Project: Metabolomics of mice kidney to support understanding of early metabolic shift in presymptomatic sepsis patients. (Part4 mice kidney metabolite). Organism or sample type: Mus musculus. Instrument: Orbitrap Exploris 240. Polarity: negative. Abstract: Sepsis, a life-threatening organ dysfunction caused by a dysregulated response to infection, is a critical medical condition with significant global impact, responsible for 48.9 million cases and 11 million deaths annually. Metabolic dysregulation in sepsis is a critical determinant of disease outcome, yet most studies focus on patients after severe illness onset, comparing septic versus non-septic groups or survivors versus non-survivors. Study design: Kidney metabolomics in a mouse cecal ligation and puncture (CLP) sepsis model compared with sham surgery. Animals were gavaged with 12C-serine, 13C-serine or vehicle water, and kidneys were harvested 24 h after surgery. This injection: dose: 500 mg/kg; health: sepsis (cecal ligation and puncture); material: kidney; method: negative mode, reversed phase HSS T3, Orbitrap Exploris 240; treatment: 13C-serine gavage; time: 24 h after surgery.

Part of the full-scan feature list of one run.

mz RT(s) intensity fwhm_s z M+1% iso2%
451.202 417 1.0e5 3 - - -
378.203 418 5.6e5 3 - - -
563.234 418 5.1e5 3 1 30 -
362.208 418 4.3e5 5 1 24 -
495.246 418 3.1e5 3 - - -
433.192 418 3.1e5 3 - - -
660.337 418 2.9e5 3 2 124 -
512.236 418 2.6e5 4 - - -
637.284 418 2.4e5 3 - - -
701.367 418 2.4e5 3 - - -
566.262 418 2.3e5 3 - - -
165.056 418 1.8e5 3 - - -
487.214 418 1.5e5 3 - - -
492.196 418 1.4e5 3 - - -
508.224 418 1.3e5 7 - - -
486.222 418 1.2e5 3 - - -
88.041 418 1.1e5 3 - - -
349.150 419 7.1e5 3 - - -
481.230 419 6.4e5 3 1 24 -
498.221 419 4.8e5 3 1 22 -
391.199 419 3.5e5 3 1 24 -
245.096 419 3.3e5 3 - - -
242.140 419 3.1e5 3 - - -
579.341 419 3.1e5 3 - - -
494.208 419 2.6e5 3 - - -
545.229 419 2.6e5 3 - - -
776.493 419 2.6e5 3 - - -
389.162 419 2.1e5 3 - - -
601.382 419 1.9e5 3 - - -
762.477 419 1.9e5 3 - - -
691.441 419 1.7e5 3 1 55 -
577.267 419 1.6e5 3 - - -
503.309 419 1.3e5 5 1 43 -
712.331 419 1.3e5 3 - - -
525.259 419 1.2e5 3 - - -
184.098 419 1.2e5 4 - - -
244.146 419 1.1e5 3 - - -
666.325 419 9.5e4 3 - - -
704.399 419 8.9e4 3 - - -
498.330 419 7.3e5 3 1 30 -
276.091 419 7.1e5 3 1 12 -
778.472 419 6.3e5 3 1 42 -
588.389 419 5.5e5 3 1 31 -
236.093 419 3.6e5 3 - - -
867.457 419 3.0e5 3 - - -
272.162 419 2.0e5 3 - - -
536.291 419 1.6e5 3 - - -
608.331 419 1.5e5 3 - - -
612.322 419 1.2e5 3 - - -
478.181 419 1.2e5 3 - - -
613.327 419 9.3e4 3 - - -
515.345 420 6.0e5 2 - - -
405.235 420 5.6e5 3 1 30 9
334.177 420 4.6e5 3 - - -
676.317 420 3.3e5 3 1 33 -
684.357 420 3.1e5 3 1 36 -
657.383 420 2.6e5 3 1 50 -
776.881 420 2.3e5 3 2 92 -
410.227 420 2.1e5 3 - - -
442.165 420 1.8e5 3 - - -
127.076 420 1.7e5 3 - - -
752.335 420 1.6e5 3 - - -
827.943 420 1.6e5 3 2 108 -
677.425 420 1.4e5 3 - - -
153.056 420 1.3e5 3 - - -
318.192 420 1.3e5 3 - - -
74.025 420 1.1e5 5 - - -
199.043 420 1.0e5 3 - - -
726.406 420 9.4e4 4 - - -
146.961 420 9.1e4 124 - - -
350.151 421 5.1e5 3 1 19 -
872.955 421 4.8e5 3 2 102 -
358.198 421 4.5e5 3 - - -
231.087 421 3.4e5 3 - - -
244.985 421 1.9e5 4 - - -
401.221 421 1.9e5 3 - - -
419.214 421 1.0e5 3 - - -
525.304 421 9.7e4 3 - - -
452.182 421 6.2e5 3 1 20 -
443.288 421 5.2e5 3 1 18 -
435.192 421 4.2e5 3 - - -
732.434 421 3.8e5 3 - - -
229.108 421 3.2e5 3 - - -
143.071 421 3.1e5 3 - - -
457.267 421 2.1e5 3 - - -
429.272 421 2.0e5 3 - - -
373.188 421 1.8e5 3 - - -
595.346 421 1.7e5 3 - - -
448.169 421 1.7e5 3 - - -
547.314 421 1.7e5 2 - - -
562.291 421 1.6e5 2 - - -
585.309 421 1.4e5 3 - - -
399.261 421 1.3e5 7 - - -
770.869 421 1.2e5 2 - - -
584.288 421 1.1e5 4 - - -
583.310 421 1.1e5 3 - - -
111.082 421 1.1e5 3 - - -
557.281 421 9.5e4 3 - - -
180.989 421 9.4e4 4 - - -
228.124 422 4.4e5 3 - - -
206.073 422 3.1e5 3 - - -
230.131 422 2.1e5 3 - - -
439.293 422 2.1e5 4 1 32 -
261.134 422 1.5e5 3 - - -
293.064 422 1.3e5 3 - - -
559.289 422 1.2e5 3 - - -
300.127 422 1.1e5 3 - - -
458.212 422 1.1e5 5 - - -
390.224 422 1.0e5 3 - - -
137.024 422 9.6e4 3 - - -
408.214 423 3.4e5 3 - - -
362.208 423 2.6e5 3 - - -
488.205 423 2.4e5 3 - - -
241.145 423 2.4e5 3 - - -
398.185 423 1.9e5 3 - - -
215.092 423 1.8e5 3 - - -
476.202 423 1.7e5 4 - - -
534.293 423 1.3e5 3 - - -
410.189 423 1.2e5 3 - - -
559.242 423 1.0e5 3 - - -
303.102 423 9.0e4 3 - - -
204.030 423 5.8e5 3 1 12 -
822.405 423 4.3e5 3 1 45 -
812.375 423 2.7e5 3 1 48 40
225.008 423 1.8e5 3 - - -
890.391 423 1.7e5 3 - - -
701.363 423 1.7e5 3 - - -
839.394 423 1.4e5 3 - - -
157.087 423 1.2e5 4 - - -
376.224 424 3.3e5 7 - - -
563.234 424 1.7e5 3 - - -
479.200 424 1.6e5 4 - - -
376.143 424 1.4e5 3 - - -
335.171 424 1.3e5 3 - - -
485.217 424 1.2e5 3 - - -
569.367 424 1.0e5 3 - - -
835.383 424 9.4e4 7 - - -
392.183 425 3.5e5 3 1 20 -
405.214 425 3.5e5 3 1 20 -
463.220 425 3.4e5 3 1 21 -
490.267 425 1.6e5 3 - - -
398.172 425 1.2e5 2 - - -
880.466 425 1.2e5 2 - - -
507.247 425 1.1e5 3 1 39 -
555.301 425 3.0e5 3 1 39 -
477.286 425 1.9e5 3 - - -
477.159 425 1.8e5 3 - - -
470.299 425 1.3e5 3 - - -
287.056 425 1.3e5 3 - - -
348.193 425 1.3e5 4 - - -
175.098 425 9.9e4 3 - - -
415.235 425 9.7e4 3 - - -
417.214 425 9.2e4 3 - - -
144.045 426 5.6e5 3 - - -
493.267 426 4.3e5 3 1 23 -
561.254 426 4.2e5 4 1 32 -
483.238 426 3.4e5 4 1 26 29
447.261 426 2.9e5 5 1 29 -
510.257 426 2.2e5 4 1 27 -
836.411 426 1.5e5 3 2 87 -
357.259 426 1.4e5 7 - - -
185.118 426 1.3e5 5 - - -
406.198 426 1.3e5 3 - - -
662.317 426 1.2e5 3 2 45 -
255.087 426 9.5e4 3 - - -
261.134 427 5.6e5 3 - - -
227.093 427 3.4e5 3 - - -
378.203 427 2.5e5 3 - - -
776.893 427 2.1e5 3 2 81 -
184.098 427 1.7e5 3 - - -
530.320 427 1.3e5 3 - - -
412.187 427 1.1e5 3 - - -
497.256 427 3.6e5 3 1 25 -
627.354 427 3.2e5 3 1 38 -
574.346 427 2.3e5 2 - - -
533.232 427 1.9e5 3 - - -
611.249 427 1.8e5 3 - - -
702.347 427 1.8e5 3 - - -
929.511 427 1.5e5 3 1 44 -
197.082 427 1.4e5 3 - - -
642.334 427 1.4e5 3 - - -
528.341 427 1.3e5 2 - - -
656.295 427 1.3e5 3 - - -
399.159 427 1.2e5 3 - - -
578.280 427 1.2e5 3 - - -
796.908 427 1.2e5 3 2 84 -
271.166 427 1.1e5 3 - - -
560.251 427 1.0e5 3 - - -
588.306 427 1.0e5 3 1 37 -
688.389 428 3.0e5 3 - - -
241.145 428 2.9e5 3 - - -
518.335 428 1.7e5 3 1 33 -
724.367 428 1.7e5 3 - - -
617.351 428 1.4e5 3 - - -
663.358 428 1.4e5 3 - - -
440.219 428 1.2e5 5 - - -
653.328 428 1.1e5 3 - - -
473.298 428 1.1e5 5 - - -
621.328 428 9.0e4 3 - - -
505.303 429 6.6e5 3 1 31 -
